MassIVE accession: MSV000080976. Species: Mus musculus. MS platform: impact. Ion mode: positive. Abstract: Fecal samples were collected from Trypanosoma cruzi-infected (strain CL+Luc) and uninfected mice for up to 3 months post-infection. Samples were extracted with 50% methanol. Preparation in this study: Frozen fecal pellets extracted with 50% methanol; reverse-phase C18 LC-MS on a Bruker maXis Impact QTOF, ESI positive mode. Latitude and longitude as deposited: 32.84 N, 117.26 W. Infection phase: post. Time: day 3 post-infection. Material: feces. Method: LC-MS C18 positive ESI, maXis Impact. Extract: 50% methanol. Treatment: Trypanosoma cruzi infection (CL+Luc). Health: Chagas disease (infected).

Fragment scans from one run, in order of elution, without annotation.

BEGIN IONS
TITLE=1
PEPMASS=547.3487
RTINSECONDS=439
117.0967 27
161.0853 11
233.1787 11
433.2461 14
487.2799 17
491.2835 13
505.3252 12
511.3413 19
511.8391 22
518.3414 21
518.8450 20
523.3372 15
545.3676 12
547.3483 999
END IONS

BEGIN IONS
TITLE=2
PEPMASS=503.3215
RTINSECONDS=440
103.0826 33
117.0958 22
131.0758 67
143.0910 17
201.1006 26
461.2720 20
467.3112 502
467.8122 238
468.3146 72
468.8171 20
500.3477 32
500.3883 23
501.3553 90
503.3221 999
END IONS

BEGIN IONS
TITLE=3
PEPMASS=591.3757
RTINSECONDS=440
99.0875 19
117.0968 24
131.0763 30
133.0945 19
141.0252 16
151.0806 66
163.0974 21
175.0854 23
191.1106 25
555.3627 62
555.8584 40
579.3463 19
589.3808 33
591.3723 999
END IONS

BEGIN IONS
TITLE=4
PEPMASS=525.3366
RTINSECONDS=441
104.1129 64
117.0968 39
125.0060 20
184.0784 392
185.0816 19
258.1145 24
341.3093 38
371.2440 20
389.2181 30
455.3420 22
489.3250 64
489.8210 32
496.3354 36
525.3341 999
END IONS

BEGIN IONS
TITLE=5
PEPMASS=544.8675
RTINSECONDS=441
103.0452 466
117.0969 772
255.1594 352
317.1598 387
433.2413 430
487.2845 569
491.2831 474
505.3213 490
511.3411 501
511.8446 420
518.3454 999
518.8555 422
519.3380 699
523.3350 322
END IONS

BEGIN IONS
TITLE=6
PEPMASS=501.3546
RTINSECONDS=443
131.0771 23
175.1377 12
327.1825 18
467.3141 165
467.8110 109
468.3161 33
499.3389 95
501.3560 999
END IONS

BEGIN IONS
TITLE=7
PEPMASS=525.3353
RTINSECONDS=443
86.1032 15
87.0525 15
104.1135 52
175.1394 16
184.0779 195
313.1993 21
341.3031 19
389.2184 16
447.2528 16
489.3263 42
489.8189 20
496.3272 24
496.8319 20
525.3350 999
END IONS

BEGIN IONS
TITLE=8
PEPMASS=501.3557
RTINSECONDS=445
131.0752 30
201.1031 17
230.1212 17
467.3121 117
467.8108 52
468.3142 19
498.3224 20
498.3710 26
499.3301 80
499.3790 82
501.3573 999
END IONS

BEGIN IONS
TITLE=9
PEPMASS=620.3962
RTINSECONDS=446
103.0842 21
131.0764 104
165.0959 16
175.1375 23
189.1166 15
230.1246 17
353.2045 22
371.2133 19
555.3553 15
584.3833 165
584.8891 139
585.3894 52
617.3798 19
620.3947 999
END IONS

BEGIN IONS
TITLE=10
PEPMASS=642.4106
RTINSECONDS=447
103.0840 17
131.0765 83
165.0962 300
166.0979 43
175.1390 21
199.0251 55
429.3798 21
469.3679 523
470.3737 92
606.3994 88
606.8989 83
607.4012 39
627.3911 20
642.4091 999
END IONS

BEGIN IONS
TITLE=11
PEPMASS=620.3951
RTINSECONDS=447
117.0975 47
131.0757 70
175.1377 16
289.1267 19
353.2019 17
371.2091 13
584.3851 145
584.8855 67
585.3926 17
585.9001 15
591.3937 16
617.3986 28
618.4382 12
620.3955 999
END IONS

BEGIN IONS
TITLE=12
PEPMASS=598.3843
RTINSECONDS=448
103.0830 12
117.0978 20
123.0480 8
131.0770 71
135.1253 12
147.1198 8
175.1390 18
199.1462 9
233.1799 14
259.1409 13
562.3730 144
562.8738 82
563.3743 16
598.3819 999
END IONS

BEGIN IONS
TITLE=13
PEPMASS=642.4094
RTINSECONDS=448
117.0971 37
131.0741 38
165.0962 172
166.1016 16
175.1376 38
199.0266 23
217.0369 15
389.2535 16
469.3676 252
470.3694 65
606.3916 55
606.9041 39
613.4161 28
642.4081 999
END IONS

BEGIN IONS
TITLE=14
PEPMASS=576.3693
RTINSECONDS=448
81.0368 16
103.0808 30
117.0972 48
131.0758 73
175.1373 34
230.1221 15
233.1812 16
540.3578 213
540.8624 134
541.3637 61
547.3581 27
573.3423 26
574.3776 24
576.3685 999
END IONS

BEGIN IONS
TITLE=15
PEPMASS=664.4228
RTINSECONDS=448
117.0968 38
133.0909 21
175.1370 21
186.1289 15
233.1788 17
319.1401 14
389.2588 19
493.2536 15
609.3470 28
628.4044 31
628.9048 25
635.4077 24
661.4737 19
664.4217 999
END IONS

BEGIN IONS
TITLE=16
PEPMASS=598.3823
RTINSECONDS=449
99.0877 9
117.0961 22
131.0767 23
175.1358 27
233.1842 8
313.2000 11
361.1858 11
562.3732 51
562.8717 34
563.3716 12
569.3809 29
569.8835 8
593.3531 8
598.3812 999
END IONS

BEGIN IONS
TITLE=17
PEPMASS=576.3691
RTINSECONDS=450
87.0510 10
117.0985 33
131.0746 29
157.1275 17
175.1356 29
277.2211 9
313.1977 14
375.2055 13
540.3557 75
540.8583 79
541.3637 18
547.3677 13
573.3485 15
576.3683 999
END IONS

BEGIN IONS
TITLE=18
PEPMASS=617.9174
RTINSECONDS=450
103.0453 390
117.0983 904
131.0756 646
157.1270 311
175.1365 719
233.1774 384
313.2008 362
347.1738 525
579.3378 360
584.3893 999
584.8856 728
591.3882 657
591.8939 690
614.4068 573
END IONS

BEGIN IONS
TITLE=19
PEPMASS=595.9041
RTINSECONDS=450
87.0508 223
103.0454 253
117.0975 999
131.0759 285
175.1388 487
419.2329 310
457.3349 206
477.2692 358
535.3133 250
562.3674 636
562.8713 444
563.3769 215
569.3796 457
569.8816 268
END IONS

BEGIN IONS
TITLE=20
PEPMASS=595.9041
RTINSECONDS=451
117.0973 999
131.0774 278
175.1382 472
313.2007 325
361.1847 340
419.2285 368
477.2687 425
525.3453 317
535.3101 457
562.3702 425
562.8694 356
569.3765 475
569.8777 385
593.3483 268
END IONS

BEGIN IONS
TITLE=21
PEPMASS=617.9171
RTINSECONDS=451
103.0463 457
117.0974 999
131.0767 502
165.0951 540
175.1381 788
186.1269 351
347.1712 556
521.2947 336
579.3362 373
584.3824 381
591.3894 697
591.8903 312
614.4142 393
616.3489 630
END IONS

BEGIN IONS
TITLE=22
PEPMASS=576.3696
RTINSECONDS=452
99.0891 11
103.0451 15
108.0912 14
117.0973 29
131.0769 10
175.1390 16
433.2375 14
491.2875 13
540.3578 24
540.8619 12
547.3615 22
547.8645 11
548.3728 10
576.3690 999
END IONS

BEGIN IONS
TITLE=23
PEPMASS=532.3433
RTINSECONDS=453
117.0970 39
131.0760 76
230.1243 17
403.2390 16
461.2738 23
496.3309 472
496.8353 328
497.3385 121
497.8347 25
529.3356 14
532.3439 999
END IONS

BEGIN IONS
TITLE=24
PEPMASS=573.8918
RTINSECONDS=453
99.0866 281
103.0454 351
117.0969 999
175.1395 331
276.0672 280
313.2029 285
375.2018 899
433.2438 436
491.2865 555
540.3611 521
547.3706 706
547.8728 341
549.3393 291
572.3354 250
END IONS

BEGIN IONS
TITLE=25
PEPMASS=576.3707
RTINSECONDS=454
103.0458 16
117.0983 20
157.1268 9
175.1390 19
317.1622 10
375.2070 17
433.2415 15
491.2830 19
540.3672 16
547.3658 26
547.8641 21
548.3768 10
549.3315 22
576.3693 999
END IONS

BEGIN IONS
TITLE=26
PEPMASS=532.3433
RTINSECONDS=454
103.0816 30
131.0766 64
132.0777 18
175.1381 19
201.0990 30
389.2505 19
447.2942 16
496.3346 361
496.8352 241
497.3327 63
497.8315 17
525.2827 18
529.3489 20
532.3428 999
END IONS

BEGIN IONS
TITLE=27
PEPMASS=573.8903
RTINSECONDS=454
103.0461 999
117.0976 677
161.0866 262
175.1400 673
276.0683 271
375.2006 500
433.2394 713
491.2849 280
540.3619 559
540.8557 411
547.3668 462
547.8748 493
570.3918 284
571.3979 406
END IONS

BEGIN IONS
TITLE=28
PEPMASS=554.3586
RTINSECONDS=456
117.0966 17
131.0760 9
145.0915 9
175.1392 13
331.1826 10
389.2179 20
389.2550 13
447.2613 15
505.2926 14
518.8455 14
525.3546 39
525.8570 25
526.3591 19
554.3561 999
END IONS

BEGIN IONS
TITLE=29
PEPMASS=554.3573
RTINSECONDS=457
117.0597 15
117.0956 20
157.1106 9
175.1387 12
313.2012 11
331.1743 10
371.2334 10
389.2163 28
447.2560 10
505.3012 10
525.3535 36
525.8517 33
526.3530 20
554.3553 999
END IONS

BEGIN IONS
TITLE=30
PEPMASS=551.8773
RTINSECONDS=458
95.0922 287
117.0965 668
131.0788 312
175.1338 273
331.1873 312
389.2183 591
389.2576 268
447.2549 428
505.3120 334
518.3514 436
525.3546 999
525.8561 610
526.3536 292
548.3824 240
END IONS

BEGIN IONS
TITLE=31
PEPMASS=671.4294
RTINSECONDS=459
103.0815 10
117.0964 32
131.0762 32
175.1384 19
233.1766 10
333.1591 13
337.2374 11
389.2583 15
429.2858 15
635.4225 56
635.9168 37
636.4229 16
642.4308 15
671.4286 999
END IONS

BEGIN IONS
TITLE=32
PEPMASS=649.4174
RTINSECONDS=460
117.0972 56
131.0755 52
175.1367 13
233.1795 21
279.2391 20
463.2504 18
613.4017 85
613.9043 45
614.4181 26
620.4247 17
620.9163 17
646.4089 20
647.4084 26
649.4158 999
END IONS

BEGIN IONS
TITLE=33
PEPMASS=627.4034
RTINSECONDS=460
103.0819 10
117.0974 30
131.0760 57
165.0979 23
175.1391 18
233.1774 19
335.2021 11
419.2272 11
591.3936 94
591.8922 57
592.3939 36
598.9021 15
623.8574 11
627.4028 999
END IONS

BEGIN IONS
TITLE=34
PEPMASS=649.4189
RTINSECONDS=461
117.0968 60
131.0752 23
175.1384 43
233.1791 25
347.1670 11
389.2561 12
405.2093 12
613.4012 31
613.9072 20
620.4171 25
620.9160 22
637.3804 12
647.4492 23
649.4171 999
END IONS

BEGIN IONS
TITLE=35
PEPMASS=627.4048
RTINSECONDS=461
99.0862 8
117.0980 39
131.0768 33
157.1284 8
165.0999 10
175.1381 26
313.2015 8
361.1837 10
419.2321 14
429.2812 11
591.3884 25
591.8925 28
598.3969 21
627.4031 999
END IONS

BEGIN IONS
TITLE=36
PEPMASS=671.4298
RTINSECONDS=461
117.0967 54
131.0783 16
175.1398 29
186.1293 12
233.1792 13
333.1606 17
348.2898 37
389.2538 12
449.2409 20
565.3200 14
623.3624 13
635.4197 24
642.4339 20
671.4302 999
END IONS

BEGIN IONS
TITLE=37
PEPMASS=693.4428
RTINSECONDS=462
117.0968 50
131.0769 28
175.1367 36
233.1789 15
377.1846 27
435.2241 21
447.3012 14
493.2646 18
609.3409 19
657.9272 20
667.3882 23
690.4454 24
691.4518 13
693.4417 999
END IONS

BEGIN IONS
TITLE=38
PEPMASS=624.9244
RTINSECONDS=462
117.0983 999
175.1395 677
233.1802 368
361.1858 372
389.2579 369
419.2260 340
477.2653 394
535.3085 361
591.3900 340
591.9010 421
598.4051 864
598.9038 540
621.4077 351
622.0342 814
END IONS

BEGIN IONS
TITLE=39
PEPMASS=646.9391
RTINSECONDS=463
103.0448 525
117.0969 999
131.0752 333
175.1370 621
233.1813 469
313.2013 354
389.2543 281
463.2516 330
521.2953 290
613.4053 343
613.9036 315
620.4125 658
643.4236 474
643.9315 273
END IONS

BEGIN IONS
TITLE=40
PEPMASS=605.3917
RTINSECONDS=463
117.0969 28
131.0769 13
165.0961 44
175.1393 17
233.1795 12
375.2007 13
433.2415 14
569.3825 20
569.8767 18
570.3841 12
576.3901 24
576.8882 11
603.4027 12
605.3897 999
END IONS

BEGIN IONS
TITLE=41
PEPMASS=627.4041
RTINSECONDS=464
117.0974 30
131.0777 9
175.1374 33
233.1794 12
303.1465 10
361.1882 20
419.2274 13
477.2671 14
535.3114 12
591.3924 10
593.3604 13
598.4011 17
598.9056 14
627.4034 999
END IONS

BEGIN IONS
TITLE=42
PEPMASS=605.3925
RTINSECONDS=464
87.0517 15
103.0455 13
117.0966 19
165.0966 74
175.1398 19
317.1605 15
375.1983 15
433.2426 18
491.2837 15
569.3777 15
576.3886 33
576.8863 17
603.4208 14
605.3902 999
END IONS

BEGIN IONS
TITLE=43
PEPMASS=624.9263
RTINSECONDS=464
103.0458 345
117.0971 999
147.0725 287
157.1090 378
175.1385 635
389.2509 311
419.2242 526
477.2728 501
535.3082 376
593.3527 457
598.4030 315
598.8984 422
621.4114 656
622.0303 888
END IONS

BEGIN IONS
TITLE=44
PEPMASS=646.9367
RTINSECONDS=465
99.0878 298
103.0457 606
115.0803 310
117.0972 587
131.0776 301
175.1370 666
471.3848 803
472.3887 350
521.2964 335
579.3325 375
637.3822 540
643.4299 999
643.9293 482
645.4090 296
END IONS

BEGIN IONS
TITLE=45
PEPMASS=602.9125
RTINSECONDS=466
103.0446 443
117.0973 873
165.0968 999
175.1381 741
375.2012 615
389.2541 581
433.2466 762
447.2968 420
491.2834 602
505.3390 367
549.3259 386
576.3920 758
576.8901 548
599.4111 416
END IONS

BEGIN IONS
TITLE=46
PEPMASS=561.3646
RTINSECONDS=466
117.0959 41
131.0761 83
175.1381 32
505.3362 25
525.3550 396
525.8036 25
525.8554 184
526.3617 54
526.8614 27
558.0290 45
558.3591 65
558.6953 31
559.3684 41
561.3636 999
END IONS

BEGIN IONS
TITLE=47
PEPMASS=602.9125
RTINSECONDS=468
103.0456 466
117.0972 999
157.1086 519
165.0964 485
175.1368 742
331.2097 358
375.1997 609
429.2847 411
433.2463 686
491.2848 429
569.3918 488
576.3892 737
599.3970 419
601.3560 551
END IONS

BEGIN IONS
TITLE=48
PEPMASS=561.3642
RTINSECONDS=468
131.0756 94
175.1392 32
233.1810 34
498.8001 31
519.3240 36
525.3535 338
525.8527 229
526.3627 53
558.0215 96
558.3558 129
558.6888 91
559.0291 33
559.3818 64
561.3630 999
END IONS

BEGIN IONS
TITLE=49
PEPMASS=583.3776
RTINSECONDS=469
117.0605 15
117.0987 26
157.1096 17
175.1385 23
313.2051 15
331.1749 17
389.2169 26
390.2155 12
447.2580 19
505.3006 16
554.3751 69
554.8716 19
555.3798 13
583.3774 999
END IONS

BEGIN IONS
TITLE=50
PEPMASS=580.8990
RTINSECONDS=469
115.0814 256
117.0601 259
117.0976 664
131.0776 276
175.1388 244
233.1792 229
331.1754 228
389.2190 462
389.2508 270
447.2560 402
554.3741 999
554.8771 492
563.3490 254
577.3917 268
END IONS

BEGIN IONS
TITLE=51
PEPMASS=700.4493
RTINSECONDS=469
117.0962 58
131.0758 105
157.1263 22
175.1354 56
229.1609 20
306.2826 19
664.4373 68
664.9418 42
665.4547 28
700.4497 999
END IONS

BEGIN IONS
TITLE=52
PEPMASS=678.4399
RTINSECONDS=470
103.0468 35
117.0981 56
131.0770 154
189.1179 24
642.4293 109
642.9250 68
643.4283 42
675.4104 30
676.4169 63
678.4379 999
END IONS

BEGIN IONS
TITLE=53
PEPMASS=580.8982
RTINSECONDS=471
81.0405 329
117.0975 520
175.1408 627
331.2105 304
371.2073 320
389.2153 313
389.2537 343
447.2621 427
505.2994 347
554.3771 999
554.8771 701
563.3469 406
577.3979 343
579.3435 320
END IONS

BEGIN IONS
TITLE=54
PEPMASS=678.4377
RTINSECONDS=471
103.0439 15
117.0979 56
131.0752 60
175.1389 34
233.1755 21
327.1831 16
389.2427 17
642.4374 24
642.9270 48
643.9293 15
649.4257 17
675.4213 24
676.4146 45
678.4369 999
END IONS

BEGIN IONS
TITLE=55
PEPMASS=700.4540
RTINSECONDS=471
103.0461 13
117.0970 46
131.0765 23
157.1084 14
157.1314 17
175.1381 37
233.1763 15
389.2544 21
664.4382 22
664.9240 13
671.4493 15
671.9489 15
681.4059 13
700.4495 999
END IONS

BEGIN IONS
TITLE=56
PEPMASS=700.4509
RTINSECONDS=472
103.0455 17
117.0971 53
131.0770 23
158.0807 19
175.1380 50
186.1305 20
233.1791 21
391.1970 16
447.2966 15
449.2368 23
671.4474 15
671.9487 14
672.4488 15
700.4510 999
END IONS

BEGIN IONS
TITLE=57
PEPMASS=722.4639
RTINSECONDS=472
103.0449 16
117.0969 78
157.1075 17
175.1379 40
186.1272 21
291.2198 23
377.1823 17
389.2534 21
435.2252 22
505.3398 17
609.3490 20
667.3819 29
693.4583 19
722.4615 999
END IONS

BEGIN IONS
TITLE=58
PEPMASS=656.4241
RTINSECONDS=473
117.0965 52
131.0764 20
157.1108 13
175.1389 35
361.1871 15
419.2262 10
535.3082 10
593.3475 14
620.4169 26
620.9202 16
621.4321 12
627.4287 15
627.9215 18
656.4238 999
END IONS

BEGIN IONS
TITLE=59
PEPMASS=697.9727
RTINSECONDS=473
117.0971 999
133.0904 265
175.1389 399
186.1308 351
233.1798 480
333.1556 300
391.2007 266
449.2397 251
623.3646 303
624.3756 246
681.3999 247
694.4604 900
694.9693 416
695.4639 292
END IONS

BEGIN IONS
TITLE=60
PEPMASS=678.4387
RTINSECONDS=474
103.0459 13
117.0970 46
175.1386 28
233.1794 25
347.1742 14
389.2538 19
405.2116 16
463.2577 13
521.2943 13
579.3349 14
637.3793 19
649.4325 21
649.9377 14
678.4376 999
END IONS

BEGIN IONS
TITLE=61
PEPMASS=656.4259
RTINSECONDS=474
103.0465 18
117.0972 42
175.1376 28
186.1294 14
313.2015 10
361.1832 14
371.2473 12
419.2331 13
477.2777 14
593.3571 13
627.4246 17
627.9289 17
651.3997 11
656.4241 999
END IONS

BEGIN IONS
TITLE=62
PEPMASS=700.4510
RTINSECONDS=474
99.0888 22
103.0461 18
117.0967 53
131.0758 17
157.1088 17
158.0815 20
175.1380 49
186.1257 23
233.1796 31
391.1956 22
507.2746 21
565.3216 15
681.4053 19
700.4510 999
END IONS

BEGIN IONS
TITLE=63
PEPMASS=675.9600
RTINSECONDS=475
103.0459 392
108.0926 281
117.0978 999
157.1287 443
175.1382 682
186.1291 452
233.1810 394
255.1619 320
313.2022 302
463.2527 296
521.2913 325
579.3323 371
649.4365 467
672.4524 482
END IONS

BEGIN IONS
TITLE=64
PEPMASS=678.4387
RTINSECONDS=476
103.0463 20
117.0973 47
157.1264 16
175.1377 42
186.1295 16
233.1786 13
347.1689 13
405.2114 16
463.2530 13
521.2961 17
579.3395 18
637.3807 18
649.4308 13
678.4373 999
END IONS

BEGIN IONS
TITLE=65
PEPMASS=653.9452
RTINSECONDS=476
103.0456 236
117.0974 999
175.1395 643
233.1797 271
313.2036 246
361.1853 355
389.2554 315
419.2260 307
477.2704 256
535.3094 422
593.3574 238
627.4135 358
650.4381 448
651.3947 379
END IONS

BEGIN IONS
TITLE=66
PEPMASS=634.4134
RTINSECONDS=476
87.0500 13
99.0853 12
117.0972 26
175.1387 24
233.1826 13
317.1599 13
375.1986 14
447.2964 14
491.2818 20
549.3213 15
605.4083 13
605.9122 15
607.3644 13
634.4106 999
END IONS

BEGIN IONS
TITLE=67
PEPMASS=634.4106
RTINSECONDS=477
87.0516 15
99.0871 12
103.0462 19
117.0973 36
157.1301 14
175.1404 25
375.2020 27
433.2402 18
491.2860 18
549.3250 20
605.4080 20
605.9153 19
607.3635 13
634.4113 999
END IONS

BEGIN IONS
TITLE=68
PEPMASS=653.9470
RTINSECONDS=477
103.0448 359
117.0976 851
175.1382 999
186.1274 460
233.1799 519
313.2049 349
361.1904 358
477.2719 542
535.3088 633
627.4224 554
627.9166 316
650.4423 606
650.9438 411
651.3917 480
END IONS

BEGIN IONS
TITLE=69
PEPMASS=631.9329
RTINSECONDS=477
103.0453 455
117.0971 926
157.1244 303
175.1379 999
186.1297 351
233.1775 443
375.1981 648
389.2527 379
433.2438 547
491.2816 457
605.4078 836
605.9084 623
607.3725 337
628.4244 324
END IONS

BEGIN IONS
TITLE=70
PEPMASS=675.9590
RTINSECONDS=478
117.0967 600
131.0756 197
157.1110 225
175.1379 493
389.2495 171
405.2111 157
463.2607 183
521.2961 272
579.3344 162
637.3727 153
642.4370 197
649.4317 175
672.4450 999
672.9562 559
END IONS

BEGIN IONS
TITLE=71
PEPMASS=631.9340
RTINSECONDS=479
103.0462 514
117.0974 999
175.1399 717
331.2097 335
375.2044 418
389.2574 301
433.2440 621
491.2818 480
492.2906 257
549.3259 318
605.4080 505
607.3672 348
628.4258 418
628.9267 564
END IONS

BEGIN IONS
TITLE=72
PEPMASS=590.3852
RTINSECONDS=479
117.0992 42
131.0768 72
133.1059 27
313.1996 47
343.1694 26
389.2569 37
532.6858 28
533.0265 26
554.3747 302
554.8785 251
555.3828 86
555.8795 32
588.4058 32
590.3835 999
END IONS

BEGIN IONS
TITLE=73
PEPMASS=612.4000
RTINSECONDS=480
109.1083 16
117.0594 17
117.0974 42
131.0764 18
175.1405 34
233.1857 22
331.2159 13
389.2158 13
389.2502 13
447.2545 23
576.3843 12
583.3961 64
583.9039 32
612.3983 999
END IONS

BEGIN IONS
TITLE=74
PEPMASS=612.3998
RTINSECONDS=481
117.0615 30
117.0979 42
175.1383 18
186.1287 15
279.2336 19
313.1981 12
331.2118 13
389.2176 22
389.2537 12
447.2599 29
505.3166 12
583.3937 63
583.9008 25
612.3973 999
END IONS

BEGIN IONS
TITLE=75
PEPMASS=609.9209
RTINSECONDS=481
117.0979 821
157.1297 365
175.1375 892
331.1762 534
331.2148 362
389.2187 774
447.2756 344
505.2945 380
547.7090 323
583.3958 999
583.9022 812
606.3965 370
606.7325 468
607.0579 442
END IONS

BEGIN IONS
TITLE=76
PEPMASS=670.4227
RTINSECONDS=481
99.0891 82
103.0811 58
117.0974 150
131.0773 261
255.1563 59
389.2619 80
563.3724 61
634.4156 260
634.9066 98
635.9180 82
667.4200 168
667.9192 242
668.4219 112
670.4213 999
END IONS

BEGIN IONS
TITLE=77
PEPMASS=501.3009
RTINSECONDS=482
481.3283 32
498.3520 37
499.3426 999
501.2993 681
END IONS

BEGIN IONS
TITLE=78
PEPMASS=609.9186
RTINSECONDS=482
117.0965 686
175.1383 358
255.1618 311
326.2173 286
331.2143 342
389.2172 279
389.2554 318
447.2545 431
447.2886 298
505.2957 375
563.3408 380
583.3982 999
583.9025 494
606.4075 402
END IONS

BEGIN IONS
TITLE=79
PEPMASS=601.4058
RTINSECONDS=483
99.0872 54
117.0622 57
117.0974 108
319.2006 180
325.2137 166
331.1743 48
337.2085 999
338.2105 231
355.2161 181
447.2534 74
505.3013 66
506.3006 46
563.3395 51
599.4262 111
END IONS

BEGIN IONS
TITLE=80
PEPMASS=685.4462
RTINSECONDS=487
117.0974 34
157.1095 15
175.1391 41
186.1285 21
331.2103 16
361.1847 19
389.2505 19
419.2266 20
477.2718 21
535.3136 22
593.3536 15
651.3937 30
656.4498 15
685.4449 999
END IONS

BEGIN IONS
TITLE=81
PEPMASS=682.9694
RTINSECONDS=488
103.0446 356
117.0970 963
157.1259 367
175.1384 999
186.1305 353
233.1794 494
361.1855 404
419.2309 391
477.2661 344
535.3082 388
593.3571 420
651.3911 446
656.9446 393
679.4536 341
END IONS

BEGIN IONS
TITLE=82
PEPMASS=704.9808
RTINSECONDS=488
103.0456 324
117.0969 999
157.1077 348
175.1393 525
186.1296 327
233.1778 326
389.2510 331
447.2906 291
521.2947 350
579.3394 273
637.3785 259
678.4573 277
695.4196 263
701.4685 475
END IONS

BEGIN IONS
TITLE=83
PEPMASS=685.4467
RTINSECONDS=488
103.0456 19
117.0969 38
175.1375 34
233.1773 19
255.1619 13
361.1818 22
389.2568 16
419.2252 24
447.2953 16
477.2640 20
535.3069 27
593.3541 20
651.3962 24
685.4452 999
END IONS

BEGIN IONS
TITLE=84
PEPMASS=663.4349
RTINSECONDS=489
99.0866 16
117.0975 40
175.1390 22
233.1779 14
313.2016 16
375.1998 21
389.2560 15
447.2953 14
491.2821 19
549.3241 21
607.3631 17
634.4228 17
661.4560 15
663.4319 999
END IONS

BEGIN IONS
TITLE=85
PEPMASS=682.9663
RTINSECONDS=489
103.0450 377
117.0973 999
157.1095 291
175.1379 701
233.1782 377
389.2497 265
419.2284 380
447.2941 313
477.2745 277
535.3126 338
593.3572 301
651.3912 288
656.9430 274
679.4604 935
END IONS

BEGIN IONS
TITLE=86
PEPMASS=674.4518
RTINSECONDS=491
115.0832 299
117.0977 771
131.0765 304
157.1278 317
175.1382 359
205.1116 309
233.1790 519
477.2694 381
535.3140 369
651.3941 475
670.9242 519
671.4204 999
671.9160 539
672.4293 339
END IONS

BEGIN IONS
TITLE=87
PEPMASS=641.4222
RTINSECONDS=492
117.0976 41
131.0774 29
175.1381 35
186.1281 14
233.1815 15
331.1988 16
389.2111 31
505.2979 19
563.3301 15
581.3893 18
581.7310 16
612.4211 36
621.3776 17
641.4200 999
END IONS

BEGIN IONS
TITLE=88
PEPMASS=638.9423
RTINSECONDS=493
115.0838 347
117.0616 327
117.0981 999
157.1252 408
175.1373 853
233.1813 508
389.2176 639
447.2527 649
505.2941 355
563.3412 571
581.3897 420
581.7270 375
612.4139 914
612.9152 815
END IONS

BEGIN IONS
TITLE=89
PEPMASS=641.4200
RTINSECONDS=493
117.0598 18
117.0971 40
175.1381 43
233.1808 16
313.2008 18
389.2206 21
389.2554 18
447.2593 30
505.3018 26
563.3508 24
612.4173 43
612.9159 30
621.3928 23
641.4193 999
END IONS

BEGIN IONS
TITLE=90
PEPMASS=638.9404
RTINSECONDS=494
117.0599 562
117.0972 999
175.1381 794
313.2022 437
389.2117 487
389.2541 394
447.2602 337
505.3015 428
563.3422 532
612.4221 681
612.9141 525
613.4219 348
622.3792 324
635.4321 500
END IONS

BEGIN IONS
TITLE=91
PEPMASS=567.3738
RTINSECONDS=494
115.0813 66
117.0974 124
145.0907 72
175.1377 92
313.2029 60
389.2554 96
433.2590 58
447.2909 114
509.2601 61
553.3228 68
565.0153 79
565.3583 150
565.6968 74
567.3684 999
END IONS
